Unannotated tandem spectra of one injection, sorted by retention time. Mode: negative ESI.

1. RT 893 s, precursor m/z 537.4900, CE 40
strong (>30%): 61.9975 101.1394 149.1272 223.1623 302.2938 311.3065 342.2531 379.2387

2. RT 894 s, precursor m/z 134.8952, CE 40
strong (>30%): 134.8950
medium (5-30%): 99.9261
weak (<5%): 120.9769

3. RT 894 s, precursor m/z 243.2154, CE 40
strong (>30%): 243.2155
medium (5-30%): 142.9253 227.1834
weak (<5%): 89.0432 103.0518 141.9290 150.9937 216.9282 223.2276

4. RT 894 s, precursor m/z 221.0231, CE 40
strong (>30%): 221.0239
medium (5-30%): 89.0023
weak (<5%): 63.1342 104.1901 134.7121 174.7578

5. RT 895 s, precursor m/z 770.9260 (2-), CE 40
strong (>30%): 115.9210 156.6414 161.0469 237.1750 279.2336 281.2502 287.9221 290.0893 770.9277 785.1266 835.2886 927.2834 1037.0137 1070.2488

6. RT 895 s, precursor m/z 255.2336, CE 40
strong (>30%): 255.2338
weak (<5%): 63.8079

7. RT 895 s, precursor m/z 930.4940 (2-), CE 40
strong (>30%): 152.9968 283.2649 843.4768 930.4946
medium (5-30%): 184.7621 255.2319 290.0897 302.3031 310.1095 374.4137 855.1702 856.5428 1038.8925 1616.4961

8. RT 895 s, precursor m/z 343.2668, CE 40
strong (>30%): 51.0444 69.9185 99.9258 115.9209 159.8933 173.9452 176.8969 177.9036 302.2883

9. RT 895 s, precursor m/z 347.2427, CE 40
strong (>30%): 59.0139 281.2493
medium (5-30%): 52.9209 77.9573 177.0193

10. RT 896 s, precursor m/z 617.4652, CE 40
strong (>30%): 281.2493

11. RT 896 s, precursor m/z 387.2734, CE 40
strong (>30%): 105.0175 281.2493
medium (5-30%): 104.0214 282.2521
weak (<5%): 116.9290 302.2947

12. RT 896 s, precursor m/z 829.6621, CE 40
strong (>30%): 281.2493

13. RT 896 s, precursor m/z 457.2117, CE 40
strong (>30%): 59.0141 281.2494 457.2118
medium (5-30%): 302.2948 398.1991
weak (<5%): 175.0232 386.1976

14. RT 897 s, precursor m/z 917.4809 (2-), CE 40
strong (>30%): 917.4814
medium (5-30%): 290.0887 1544.8739 1545.8672
weak (<5%): 126.0563 138.0563 142.0512 150.0561 154.0514 168.0671 170.0459 291.0928 302.2951 308.2977

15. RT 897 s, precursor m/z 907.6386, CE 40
strong (>30%): 363.1493 381.1597 625.3823
medium (5-30%): 210.9564 281.2488 302.2908 365.1284
weak (<5%): 381.1035

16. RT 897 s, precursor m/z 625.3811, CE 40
strong (>30%): 363.1497 381.1600
medium (5-30%): 210.9560 365.1285 625.3846

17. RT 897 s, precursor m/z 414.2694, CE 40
strong (>30%): 132.0133 168.9634 281.2494
medium (5-30%): 154.9481 155.9471 169.9637 281.2829 282.2543 302.2816

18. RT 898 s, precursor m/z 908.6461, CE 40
strong (>30%): 363.1503 381.1595 382.1613 625.3834 626.3840
medium (5-30%): 210.9554 281.2497 283.1927 302.2799 302.3167 364.1518 365.1275 366.1259 372.0064

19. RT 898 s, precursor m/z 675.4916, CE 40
strong (>30%): 281.2494

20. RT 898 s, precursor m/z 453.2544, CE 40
strong (>30%): 59.0140
medium (5-30%): 149.0086 302.3074 393.2320 414.8585
weak (<5%): 97.9319 124.9361 125.9349 218.9315 303.1835

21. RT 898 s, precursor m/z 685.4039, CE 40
strong (>30%): 363.1482 381.1602 625.3818
medium (5-30%): 149.1292 339.3685 365.1266 423.1115 438.2701 459.1318 540.2741

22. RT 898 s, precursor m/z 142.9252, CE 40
strong (>30%): 142.9253
weak (<5%): 99.9257 115.9209

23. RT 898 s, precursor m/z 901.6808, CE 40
strong (>30%): 281.2492 901.6833
medium (5-30%): 122.0708 186.2111 413.7169
weak (<5%): 274.9244 337.0522 433.9861 457.7822

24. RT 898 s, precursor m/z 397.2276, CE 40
strong (>30%): 59.0141
medium (5-30%): 115.9211 302.2749 337.2076
weak (<5%): 60.0175 99.9257

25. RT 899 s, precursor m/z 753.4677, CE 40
strong (>30%): 208.9767 226.9872 302.2813 381.1589 471.2121
medium (5-30%): 53.9068 94.8602 208.9558 210.9551 413.9547 692.8040

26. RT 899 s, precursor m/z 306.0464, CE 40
strong (>30%): 174.0245 175.0207 288.0354
medium (5-30%): 105.0659 128.0786 129.9050 129.9147 130.0172 131.0135 149.1292 302.2738 302.3107 306.0445

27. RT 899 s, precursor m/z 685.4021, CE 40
strong (>30%): 363.1523 381.1603 625.3831
medium (5-30%): 76.9070 202.9886 210.9556 331.2653 365.1272 423.1140 441.1270 459.1364 495.7643 665.7421

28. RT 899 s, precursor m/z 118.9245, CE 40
strong (>30%): 118.9247
medium (5-30%): 101.9244
weak (<5%): 78.1097 99.9261 100.9262 101.9307

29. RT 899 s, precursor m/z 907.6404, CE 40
strong (>30%): 363.1495 381.1601 625.3821
medium (5-30%): 210.9565 281.2507 302.2878 365.1283
weak (<5%): 609.3515

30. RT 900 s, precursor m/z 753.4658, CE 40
strong (>30%): 208.9771 226.9873 381.1581 471.2097
medium (5-30%): 78.9591 86.9010 210.9564 330.1948 363.1478 481.9946

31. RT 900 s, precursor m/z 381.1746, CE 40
strong (>30%): 99.9261 115.9211 116.9289 381.1744
medium (5-30%): 59.0140 363.1489
weak (<5%): 117.9293

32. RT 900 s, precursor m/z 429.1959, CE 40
strong (>30%): 115.9210
medium (5-30%): 100.9340 116.9291 172.9550 429.1951
weak (<5%): 99.9260

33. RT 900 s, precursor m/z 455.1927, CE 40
strong (>30%): 99.9261 126.9304 455.1929
medium (5-30%): 115.9210 116.9291 142.9252 158.9204
weak (<5%): 59.0139 143.9329 172.9548 198.9524

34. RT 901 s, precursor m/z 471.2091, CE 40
strong (>30%): 208.9770 210.9562 226.9874 363.1493 381.1599
medium (5-30%): 142.9252 212.9359 365.1284 455.1776 471.2158
weak (<5%): 453.2030

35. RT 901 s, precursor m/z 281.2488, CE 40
strong (>30%): 281.2492
weak (<5%): 281.1739 281.3440

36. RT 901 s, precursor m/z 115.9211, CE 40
strong (>30%): 99.9261 115.9210

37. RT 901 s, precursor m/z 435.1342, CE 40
strong (>30%): 435.1338
medium (5-30%): 78.9595 99.9262 152.9962 233.9123 235.8912 235.9286 236.8636 237.8702 238.8791 248.9352 265.9394 405.1241 420.1111

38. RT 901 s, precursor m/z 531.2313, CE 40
strong (>30%): 78.9596 175.0214 211.0153 226.9867 261.7396
medium (5-30%): 192.8828

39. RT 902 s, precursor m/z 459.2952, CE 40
strong (>30%): 459.2970
medium (5-30%): 59.0139 177.0169 214.9140 270.9234 281.2502 302.3066 359.1693 373.1848
weak (<5%): 76.0957 438.2186

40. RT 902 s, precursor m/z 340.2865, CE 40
strong (>30%): 74.0250 123.8505 214.8603 274.8221 296.2418 340.2898

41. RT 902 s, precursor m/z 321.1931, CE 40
strong (>30%): 76.9703 303.1822 321.1924
medium (5-30%): 94.9808 96.9603 150.9887 287.1518 302.3018 305.1605
weak (<5%): 101.1360 134.9938 191.9660 197.8745 229.7639

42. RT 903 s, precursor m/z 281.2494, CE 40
strong (>30%): 281.2489
weak (<5%): 58.0299

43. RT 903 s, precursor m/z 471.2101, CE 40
strong (>30%): 208.9770 210.9562 226.9873 381.1601
medium (5-30%): 212.9361 363.1497 365.1296 455.1779 471.2128
weak (<5%): 244.9978 302.3028

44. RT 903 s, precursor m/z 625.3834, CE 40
strong (>30%): 363.1499 381.1603
medium (5-30%): 210.9565 365.1287 625.3840

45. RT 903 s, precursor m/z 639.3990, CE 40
strong (>30%): 363.1489 395.1755 639.3979
medium (5-30%): 302.2871 379.1445 395.2343

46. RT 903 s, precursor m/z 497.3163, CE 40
strong (>30%): 96.9603 497.3161
medium (5-30%): 79.9576
weak (<5%): 80.9672 189.1425 270.1006 275.2873

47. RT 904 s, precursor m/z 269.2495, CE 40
strong (>30%): 269.2493
weak (<5%): 67.3116

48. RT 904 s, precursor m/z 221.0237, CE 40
strong (>30%): 221.0238
medium (5-30%): 89.0027
weak (<5%): 79.0469 84.0553 87.0068 107.0128 177.0171 203.0138

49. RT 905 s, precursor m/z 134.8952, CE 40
strong (>30%): 134.8950
medium (5-30%): 99.9262
weak (<5%): 117.9199 120.9773

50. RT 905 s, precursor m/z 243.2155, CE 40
strong (>30%): 243.2155
medium (5-30%): 141.9289 142.9253 227.1843
weak (<5%): 101.1346

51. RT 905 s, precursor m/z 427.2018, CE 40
strong (>30%): 168.9637 182.9791
medium (5-30%): 54.9512 302.2990 363.1510 381.8721 395.1763 427.2009
weak (<5%): 129.9094 212.2338 224.9719

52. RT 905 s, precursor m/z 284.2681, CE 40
strong (>30%): 284.2685
weak (<5%): 51.2351 72.6730 87.7063 96.9907 104.3556 122.8016 171.2100

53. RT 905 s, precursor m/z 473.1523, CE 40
strong (>30%): 383.1614 473.1504
medium (5-30%): 210.9742 212.9538 223.2724 226.9869 227.9876 228.9299 228.9845 270.9235 302.2811 365.1470 381.1609 423.1134

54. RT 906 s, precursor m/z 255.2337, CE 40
strong (>30%): 255.2338
weak (<5%): 63.8077

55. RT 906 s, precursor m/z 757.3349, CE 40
strong (>30%): 115.9210 130.9445
medium (5-30%): 78.9592 207.0407 302.3018 555.5980 657.4916

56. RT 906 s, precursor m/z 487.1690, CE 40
strong (>30%): 487.1680
medium (5-30%): 124.8854 130.1514 190.1820 220.0970 228.9288 302.2837 455.1417

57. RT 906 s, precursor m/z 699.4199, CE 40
strong (>30%): 281.2491 395.1755 455.1407 639.4033
medium (5-30%): 173.0295 177.0150 177.0668 311.7509

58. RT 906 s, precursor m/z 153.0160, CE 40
strong (>30%): 133.0097
medium (5-30%): 78.9591 120.8970 153.0164

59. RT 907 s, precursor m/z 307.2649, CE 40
strong (>30%): 307.2647
weak (<5%): 302.2815

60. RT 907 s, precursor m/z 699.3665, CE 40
strong (>30%): 302.2923 699.3619
medium (5-30%): 78.9595 120.9642 162.0786 281.2501 395.1737 455.1369 639.4008

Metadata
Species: Mus musculus
Instrument: Thermo Q Exactive HF hybrid Orbitrap
Preparation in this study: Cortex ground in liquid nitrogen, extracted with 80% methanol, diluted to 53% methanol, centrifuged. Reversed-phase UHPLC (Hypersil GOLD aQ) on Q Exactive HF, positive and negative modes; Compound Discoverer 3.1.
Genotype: wild type
Material: anterior cingulate cortex
Strain: C57 (wild-type control for Shank3b)
Sample: chromatography: Reversed phase; Thermo Hypersil GOLD aQ (100 x 2.1mm,1.9um); sample source: Anterior Cingulate Cortex
Project: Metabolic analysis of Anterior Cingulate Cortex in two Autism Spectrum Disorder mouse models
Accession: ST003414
